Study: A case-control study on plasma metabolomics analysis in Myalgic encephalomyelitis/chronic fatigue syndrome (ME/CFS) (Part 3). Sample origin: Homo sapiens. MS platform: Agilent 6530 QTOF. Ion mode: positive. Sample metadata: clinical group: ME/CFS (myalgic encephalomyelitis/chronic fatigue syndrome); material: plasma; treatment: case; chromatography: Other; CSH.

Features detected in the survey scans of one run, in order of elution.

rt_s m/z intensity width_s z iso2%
5 302.148 3.3e3 3 - -
5 212.190 3.1e3 4 - -
6 228.110 3.4e3 3 - -
7 136.070 3.9e3 5 - -
8 253.236 2.2e3 4 - -
9 130.099 2.9e3 5 - -
9 379.236 2.6e3 3 - -
10 270.020 3.7e3 7 - -
10 228.105 3.0e3 3 - -
10 283.259 2.9e3 6 - -
11 242.122 5.6e3 21 - -
11 256.173 2.7e3 5 - -
12 125.087 6.2e3 4 - -
12 222.115 3.2e3 4 - -
12 281.246 2.3e3 15 - -
12 140.076 2.2e3 2 - -
12 237.170 3.2e3 9 - -
13 280.161 5.3e3 12 - -
13 308.211 2.5e3 4 - -
13 214.088 4.0e3 6 - -
13 228.106 2.7e3 2 - -
14 253.236 3.9e3 4 - -
14 126.092 2.6e3 6 - -
14 224.128 2.2e3 6 - -
15 149.079 2.3e3 5 - -
16 272.144 2.3e3 4 - -
16 272.259 3.4e3 15 - -
16 189.056 2.8e3 4 - -
16 123.085 2.6e3 6 - -
16 237.175 2.2e3 8 - -
17 168.116 2.9e3 14 - -
17 246.242 2.8e3 7 - -
17 206.093 2.6e3 3 - -
17 138.121 4.1e3 8 - -
17 135.083 3.8e3 16 - -
17 130.102 3.0e3 7 - -
17 218.121 2.7e3 4 - -
17 145.080 2.6e3 5 - -
18 167.013 3.2e3 5 - -
18 139.121 4.7e3 9 - -
18 283.261 3.3e3 14 - -
18 167.100 3.1e3 5 - -
18 241.216 2.3e3 4 - -
18 383.329 2.3e3 7 - -
19 152.049 3.9e3 7 - -
19 255.232 3.7e3 16 - -
20 239.223 7.1e3 18 1 -
20 144.173 4.0e3 10 - -
20 218.125 3.1e3 4 - -
20 222.114 3.8e3 11 - -
21 270.023 2.6e3 13 - -
21 338.092 2.6e3 19 - -
22 125.088 5.5e3 2 - -
22 214.091 4.3e3 25 - -
22 224.127 2.3e3 3 - -
22 280.164 5.2e3 14 - -
22 138.126 4.8e3 3 - -
22 130.098 3.4e3 5 - -
22 241.220 3.0e3 3 - -
23 258.098 5.9e3 10 - -
23 222.112 3.2e3 6 - -
23 189.060 2.3e3 3 - -
24 239.150 5.0e3 7 - -
24 522.883 3.8e3 6 - -
24 228.104 3.0e3 4 - -
24 157.114 2.6e3 5 - -
24 139.121 2.6e3 3 - -
25 276.195 4.1e3 9 - -
25 272.154 2.2e3 3 - -
25 182.095 2.3e3 4 - -
26 258.101 8.2e3 10 - -
26 138.122 3.7e3 4 - -
26 695.140 3.3e3 9 - -
27 227.125 7.1e3 2 - -
27 125.092 5.8e3 5 - -
27 164.123 5.5e3 4 - -
27 204.124 4.3e3 2 - -
27 145.101 3.8e3 2 - -
27 127.074 3.4e3 4 - -
27 228.109 3.2e3 5 - -
27 127.077 6.0e3 3 - -
27 159.029 2.5e3 6 - -
28 388.253 9.3e3 3 - -
28 147.090 6.4e3 2 - -
28 432.280 6.1e3 4 1 -
28 139.123 3.6e3 3 - -
28 520.333 2.5e3 5 - -
28 300.283 5.8e3 3 - -
28 476.306 3.2e3 3 - -
28 149.074 2.8e3 3 - -
29 179.127 7.3e3 2 - -
29 267.177 4.2e3 4 - -
29 146.150 3.0e3 5 - -
29 253.159 2.8e3 4 - -
29 170.118 7.2e3 2 - -
29 350.253 5.0e3 5 - -
29 207.128 2.9e3 6 - -
30 144.173 6.9e3 4 - -
30 280.162 6.5e3 7 - -
30 237.171 6.3e3 3 - -
31 221.141 3.0e3 4 - -
31 323.192 3.7e3 6 - -
31 167.013 3.6e3 22 - -
32 125.088 6.5e3 9 - -
32 271.154 6.3e3 4 - -
32 255.230 3.1e3 2 - -
32 283.258 3.0e3 3 - -
32 171.103 2.7e3 2 - -
32 306.191 8.8e3 2 - -
32 242.127 5.3e3 9 - -
32 241.215 3.1e3 4 - -
32 120.094 2.3e3 3 - -
33 345.311 8.6e3 2 - -
33 313.192 7.7e3 2 - -
33 317.281 3.4e3 3 - -
33 383.325 2.6e3 6 - -
33 272.153 2.6e3 2 - -
33 164.127 2.9e3 4 - -
33 338.095 2.3e3 3 - -
33 290.243 2.2e3 2 - -
34 139.121 4.1e3 9 - -
34 336.199 3.9e3 3 - -
34 301.285 3.1e3 11 - -
34 123.085 2.8e3 5 - -
35 178.123 7.2e3 6 - -
35 301.153 7.1e3 4 - -
35 138.125 5.0e3 7 - -
35 251.181 3.0e3 2 - -
35 298.202 8.1e3 2 - -
35 331.100 3.8e3 3 - -
36 375.137 9.6e3 2 - -
36 247.153 6.3e3 3 - -
36 418.203 4.1e3 2 - -
36 328.244 4.1e3 2 - -
36 329.316 3.8e3 3 - -
36 308.212 3.0e3 5 - -
36 263.216 2.7e3 3 - -
36 315.298 9.6e3 4 - -
36 162.118 2.8e3 4 - -
36 157.110 2.3e3 5 - -
37 300.149 8.3e3 8 - -
37 215.126 7.0e3 2 - -
37 255.233 4.2e3 4 - -
37 242.122 6.3e3 20 - -
37 283.180 6.0e3 3 - -
37 167.016 3.1e3 4 - -
37 232.145 2.6e3 3 - -
37 237.174 2.6e3 3 - -
38 340.247 2.3e3 2 - -
38 152.048 3.4e3 5 - -
38 246.240 3.3e3 16 - -
38 144.173 2.6e3 4 - -
38 391.283 2.3e3 3 - -
39 366.264 6.4e3 35 - -
39 257.169 4.2e3 3 - -
39 287.213 4.5e3 3 - -
39 218.122 2.8e3 4 - -
40 453.368 7.6e3 3 - -
40 235.190 6.3e3 2 - -
40 303.307 5.8e3 46 - -
40 167.095 2.3e3 5 - -
41 125.986 5.5e3 25 - -
41 255.227 4.1e3 6 - -
41 196.128 2.9e3 3 - -
41 342.263 6.9e3 4 - -
41 344.291 3.4e3 3 - -
41 362.230 3.4e3 2 - -
41 241.220 3.4e3 8 - -
41 283.175 3.3e3 5 - -
41 383.330 3.0e3 4 - -
42 226.204 5.7e3 7 - -
42 222.116 3.1e3 5 - -
42 373.247 7.9e3 4 - -
42 924.015 3.7e3 19 - -
42 224.129 3.2e3 11 - -
42 140.079 2.5e3 6 - -
43 138.125 4.4e3 25 - -
43 196.134 2.4e3 4 - -
43 275.276 6.4e3 55 - -
43 135.081 3.6e3 16 - -
43 270.202 2.8e3 5 - -
43 218.125 2.6e3 5 - -
44 280.164 5.7e3 4 - -
44 120.094 2.2e3 2 - -
44 323.196 6.5e3 30 - -
45 230.139 9.4e3 134 - -
45 301.289 2.6e3 6 - -
45 368.278 7.2e3 4 - -
45 125.088 6.4e3 7 - -
45 256.226 4.8e3 3 - -
45 228.106 4.1e3 14 - -
45 226.207 3.9e3 4 - -
46 283.264 3.3e3 4 - -
46 330.334 2.4e3 9 - -
46 152.053 4.4e3 3 - -
46 222.112 2.3e3 6 - -
47 363.261 8.9e3 2 - -
47 454.290 3.3e3 2 - -
47 400.329 2.9e3 2 - -
47 420.275 4.3e3 2 - -
48 305.200 2.9e3 2 - -
48 276.199 3.5e3 14 - -
48 308.205 3.0e3 20 - -
48 352.245 2.2e3 4 - -
49 924.022 3.6e3 7 - -
49 270.209 3.1e3 6 - -
49 130.100 2.7e3 5 - -
49 127.078 2.4e3 3 - -
50 312.163 2.8e3 5 - -
50 150.105 2.7e3 5 - -
50 270.023 2.5e3 11 - -
50 748.043 2.3e3 13 - -
50 168.115 2.3e3 5 - -
51 280.162 5.8e3 28 - -
51 179.120 2.3e3 2 - -
51 135.082 3.8e3 4 - -
52 208.128 2.4e3 6 - -
52 273.169 4.8e3 3 - -
52 290.194 3.9e3 2 - -
52 217.104 2.7e3 7 - -
53 162.117 2.9e3 10 - -
53 308.206 2.2e3 7 - -
53 263.220 2.2e3 3 - -
53 224.126 2.2e3 2 - -
54 191.178 5.1e3 4 - -
54 376.307 3.8e3 3 - -
54 230.247 3.8e3 5 - -
54 214.090 3.7e3 18 - -
54 370.294 8.6e3 3 - -
54 239.149 3.9e3 10 - -
54 168.119 3.1e3 9 - -
54 222.115 3.0e3 24 - -
54 167.100 2.8e3 6 - -
55 250.987 6.9e3 32 - -
55 217.110 3.1e3 5 - -
55 255.232 3.9e3 11 - -
56 324.202 2.3e3 6 - -
56 178.122 6.7e3 23 - -
56 139.120 4.3e3 7 - -
56 237.171 3.2e3 5 - -
57 391.283 2.7e3 24 - -
57 231.141 2.5e3 6 - -
57 138.907 2.5e3 7 - -
57 380.284 2.3e3 3 - -
57 276.195 3.1e3 10 - -
58 135.081 3.9e3 8 - -
58 120.090 2.9e3 2 - -
58 348.308 2.2e3 10 - -
58 542.324 5.1e3 4 1 -
58 218.123 2.9e3 7 - -
59 924.021 3.3e3 4 - -
59 380.279 2.4e3 4 - -
59 519.328 2.2e3 3 - -
60 226.209 4.1e3 7 - -
60 518.322 4.0e3 4 - -
60 270.022 2.7e3 12 - -
60 145.085 2.4e3 5 - -
60 240.223 2.3e3 6 - -
61 300.287 8.4e3 24 1 -
61 144.174 4.1e3 24 - -
61 346.239 3.1e3 5 - -
61 152.054 3.1e3 4 - -
61 316.228 7.1e3 3 - -
61 383.325 2.6e3 9 - -
61 140.078 2.5e3 6 - -
61 157.112 2.3e3 5 - -
62 281.179 3.1e3 4 - -
62 783.505 2.3e3 3 - -
62 924.009 3.0e3 5 - -
62 140.073 3.0e3 7 - -
62 351.297 2.8e3 7 - -
63 125.090 6.9e3 9 - -
63 212.192 4.1e3 12 - -
63 283.180 3.1e3 9 - -
63 133.141 2.9e3 11 - -
64 331.278 2.9e3 3 - -
64 453.228 3.0e3 18 - -
65 146.980 3.1e3 24 - -
65 338.092 3.1e3 31 - -
65 474.303 2.4e3 2 - -
66 354.277 7.0e3 4 - -
66 924.018 3.7e3 13 - -
66 224.131 3.0e3 5 - -
67 269.200 8.8e3 3 - -
67 283.263 3.6e3 14 - -
67 242.121 4.5e3 17 - -
68 226.210 4.9e3 16 - -
68 352.256 2.5e3 8 - -
68 139.122 3.3e3 10 - -
68 523.883 2.4e3 27 - -
68 330.334 2.4e3 16 - -
69 347.241 6.9e3 2 - -
69 125.987 3.7e3 26 - -
69 218.122 3.0e3 3 - -
69 364.269 8.5e3 2 - -
69 214.091 2.7e3 2 - -
70 391.281 3.1e3 5 - -
70 271.222 2.5e3 14 - -
70 167.018 2.5e3 3 - -
70 568.340 9.4e3 3 1 -
71 152.050 4.4e3 5 - -
71 228.105 4.3e3 18 - -
71 133.139 2.6e3 5 - -
72 331.274 2.7e3 9 - -
72 371.247 7.7e3 3 - -
73 301.144 6.4e3 14 - -
73 239.150 4.1e3 19 - -
73 276.197 3.3e3 12 - -
73 183.124 2.2e3 7 - -
74 538.457 4.4e3 3 - -
74 253.236 4.2e3 17 - -
74 705.159 3.9e3 2 1 -
74 222.114 3.5e3 4 - -
74 224.126 2.9e3 7 - -
75 542.321 7.8e3 3 1 -
75 167.098 2.8e3 6 - -
75 205.189 2.8e3 18 - -
75 218.120 2.7e3 8 - -
75 628.349 2.6e3 3 - -
75 466.293 6.0e3 3 - -
75 703.161 3.4e3 3 - -
75 367.265 2.7e3 8 - -
75 660.489 2.2e3 3 - -
76 399.252 5.1e3 4 - -
76 486.356 2.7e3 3 - -
76 572.335 5.5e3 3 1 -
77 708.490 5.0e3 2 - -
77 752.521 3.2e3 2 - -
77 396.325 2.2e3 3 - -
77 231.135 2.2e3 5 - -
77 664.460 6.1e3 3 1 -
77 214.090 3.4e3 5 - -
77 484.382 2.6e3 4 - -
77 120.094 2.4e3 5 - -
78 576.410 8.1e3 2 1 -
78 620.437 7.6e3 2 - -
78 400.301 3.2e3 5 - -
78 313.234 9.1e3 2 - -
78 352.302 7.0e3 2 - -
78 532.384 6.9e3 3 1 -
79 488.357 5.7e3 2 - -
79 548.337 4.1e3 3 - -
79 444.331 3.8e3 2 - -
79 570.353 6.6e3 4 1 -
79 139.121 5.1e3 3 - -
79 214.190 2.6e3 11 - -
80 281.164 6.6e3 5 - -
80 241.220 4.7e3 20 - -
80 276.199 3.1e3 4 - -
81 508.337 5.2e3 4 1 -
81 189.112 2.3e3 5 - -
81 241.217 4.7e3 6 - -
81 162.116 3.6e3 4 - -
81 488.277 3.0e3 2 - -
81 240.226 2.8e3 6 - -
82 585.227 6.4e3 2 - -
82 200.075 5.8e3 35 - -
82 272.261 3.6e3 5 - -
82 214.091 3.9e3 11 - -
82 471.377 3.6e3 3 - -
82 167.013 3.1e3 16 - -
82 383.324 2.7e3 17 - -
82 222.117 2.6e3 6 - -
82 205.186 2.5e3 5 - -
82 150.108 2.3e3 3 - -
83 303.306 5.5e3 11 - -
83 140.075 2.6e3 2 - -
83 281.250 2.5e3 4 - -
83 237.174 2.9e3 7 - -
83 391.281 2.7e3 9 - -
83 308.206 2.3e3 3 - -
84 255.231 3.7e3 18 - -
84 228.110 2.8e3 3 - -
84 367.269 2.8e3 8 - -
84 135.082 5.0e3 23 - -
84 189.056 2.6e3 9 - -
84 399.356 2.5e3 3 - -
85 424.341 9.5e3 3 1 -
85 168.117 2.9e3 3 - -
85 212.194 6.3e3 24 - -
85 283.259 3.4e3 4 - -
85 351.300 2.6e3 3 - -
86 123.082 2.4e3 3 - -
86 165.112 6.2e3 35 - -
86 331.282 5.3e3 6 - -
86 218.119 3.8e3 5 - -
86 276.195 3.5e3 6 - -
86 270.021 3.1e3 7 - -
87 246.240 3.3e3 29 - -
87 178.121 6.7e3 50 - -
87 255.236 3.2e3 5 - -
87 189.113 2.4e3 3 - -
88 471.377 5.1e3 3 1 -
88 212.195 6.7e3 7 - -
88 783.496 2.5e3 33 - -
89 253.238 3.9e3 8 - -
89 570.360 2.6e3 3 - -
89 148.088 2.6e3 3 - -
89 533.910 2.6e3 7 - -
89 440.213 2.3e3 5 - -
